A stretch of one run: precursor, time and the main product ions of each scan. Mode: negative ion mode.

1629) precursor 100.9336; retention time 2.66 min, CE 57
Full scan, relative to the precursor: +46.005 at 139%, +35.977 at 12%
major [>25%]	100.9337, 88.8985

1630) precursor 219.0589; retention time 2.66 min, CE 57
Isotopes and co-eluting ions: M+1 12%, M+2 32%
major [>25%]	183.0826, 139.0925
moderate [5-25%]	55.0523, 90.9809

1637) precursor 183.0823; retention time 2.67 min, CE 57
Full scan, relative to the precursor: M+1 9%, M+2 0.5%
major [>25%]	183.0822, 139.0924
minor [<5%]	136.0706, 139.1188, 139.0592, 125.0393, 127.9505

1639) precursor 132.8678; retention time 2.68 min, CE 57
major [>25%]	132.8678
minor [<5%]	115.9202, 104.9235, 76.8791, 81.0121, 116.8840

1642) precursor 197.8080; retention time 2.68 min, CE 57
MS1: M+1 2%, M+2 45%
major [>25%]	162.8391, 197.8080, 160.8421
minor [<5%]	162.8067, 162.8811

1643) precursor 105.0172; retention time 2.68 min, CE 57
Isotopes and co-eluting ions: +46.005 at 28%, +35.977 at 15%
major [>25%]	71.2051, 57.7143, 83.2919, 79.7774

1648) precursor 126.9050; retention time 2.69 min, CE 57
major [>25%]	126.9049
minor [<5%]	82.9463, 73.9491

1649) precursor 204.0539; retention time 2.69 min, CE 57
major [>25%]	158.0121, 130.0171
moderate [5-25%]	204.0538, 159.0083, 131.0140
minor [<5%]	86.0101, 160.0276, 158.0440, 166.8327, 148.0277, 157.9724, 134.0115, 53.0145, 200.2535, 87.0065, 187.1084

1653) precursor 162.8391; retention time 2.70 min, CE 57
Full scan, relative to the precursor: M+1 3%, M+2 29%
major [>25%]	162.8391
moderate [5-25%]	118.9928
minor [<5%]	92.9958, 142.9928

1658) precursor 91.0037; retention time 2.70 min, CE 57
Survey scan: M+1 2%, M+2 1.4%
major [>25%]	72.6879, 60.3730, 84.9741

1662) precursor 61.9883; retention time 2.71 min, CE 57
major [>25%]	61.9882

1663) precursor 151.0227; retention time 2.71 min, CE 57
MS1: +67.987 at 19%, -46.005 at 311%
major [>25%]	131.0134, 79.9574, 105.0171, 116.1054
moderate [5-25%]	135.0480

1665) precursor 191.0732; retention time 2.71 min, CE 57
major [>25%]	102.9488, 191.0732, 117.0364, 146.9387, 87.9253
moderate [5-25%]	103.9201, 58.9588, 71.0136, 123.9461
minor [<5%]	101.0413, 92.9955, 170.9871, 105.9355

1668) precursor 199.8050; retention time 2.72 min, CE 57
major [>25%]	199.8051, 164.8362, 162.8392
moderate [5-25%]	58.9766, 154.0676
minor [<5%]	103.1116, 117.8713

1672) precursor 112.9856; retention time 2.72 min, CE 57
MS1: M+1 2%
major [>25%]	68.9958
minor [<5%]	112.9858

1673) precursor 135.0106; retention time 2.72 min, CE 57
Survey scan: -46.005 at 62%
major [>25%]	80.9650, 132.9822

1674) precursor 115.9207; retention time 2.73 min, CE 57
major [>25%]	115.9206, 99.9258
minor [<5%]	96.7506, 101.8210, 97.1299, 78.5545, 52.1697, 56.6946

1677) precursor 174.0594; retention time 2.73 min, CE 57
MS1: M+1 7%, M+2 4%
major [>25%]	174.0593, 99.9262
moderate [5-25%]	115.9203, 116.9287, 58.9030, 104.1096

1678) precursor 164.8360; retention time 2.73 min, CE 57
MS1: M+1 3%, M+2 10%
major [>25%]	164.8361
minor [<5%]	153.1821

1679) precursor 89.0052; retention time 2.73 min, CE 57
major [>25%]	53.0322, 68.0870, 66.9202

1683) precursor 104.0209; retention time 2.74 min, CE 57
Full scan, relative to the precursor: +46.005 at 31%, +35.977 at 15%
major [>25%]	100.9888, 62.0153, 60.9760, 98.8768

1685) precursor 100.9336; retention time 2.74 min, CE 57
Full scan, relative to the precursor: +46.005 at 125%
major [>25%]	99.9258
moderate [5-25%]	100.9333, 100.9258

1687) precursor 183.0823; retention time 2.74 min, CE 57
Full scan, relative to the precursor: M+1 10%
major [>25%]	183.0822, 139.0924
minor [<5%]	126.0611, 139.0573, 140.0955, 102.0342, 139.1195

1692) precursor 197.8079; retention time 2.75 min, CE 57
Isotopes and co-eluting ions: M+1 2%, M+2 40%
major [>25%]	162.8391, 197.8080, 160.8421
minor [<5%]	162.8773, 106.9364

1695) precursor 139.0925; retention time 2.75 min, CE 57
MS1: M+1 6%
major [>25%]	139.0923, 125.6828, 54.0329, 61.5216, 53.7671, 65.1079, 65.2764

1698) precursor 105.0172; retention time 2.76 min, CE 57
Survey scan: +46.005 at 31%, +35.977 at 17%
major [>25%]	50.3609, 100.2209, 60.3086

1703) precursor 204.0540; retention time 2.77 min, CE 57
major [>25%]	158.0120, 130.0171, 204.0537
moderate [5-25%]	159.0085, 131.0132
minor [<5%]	86.0103, 160.0284, 87.0065, 157.9799, 166.8331, 148.0278, 87.9518, 68.8900, 148.8135

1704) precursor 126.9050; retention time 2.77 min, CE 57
major [>25%]	126.9049
minor [<5%]	54.9773, 56.6526, 75.6452

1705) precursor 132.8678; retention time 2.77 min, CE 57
major [>25%]	132.8678
moderate [5-25%]	115.9207
minor [<5%]	98.5750, 80.9650, 51.4847, 104.3943, 103.6707, 52.8585, 52.2328

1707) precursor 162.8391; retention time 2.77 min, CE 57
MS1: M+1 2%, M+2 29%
major [>25%]	162.8392
moderate [5-25%]	118.9925
minor [<5%]	92.9957, 142.9926, 80.0816

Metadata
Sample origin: Homo sapiens; Rickettsia parkeri
Mass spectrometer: Thermo Q Exactive HF hybrid Orbitrap
Sample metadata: material: A549 cells; treatment: Rickettsia parkeri infection; time: 4 days; strain: A549; genotype: Rickettsia parkeri & human
Study: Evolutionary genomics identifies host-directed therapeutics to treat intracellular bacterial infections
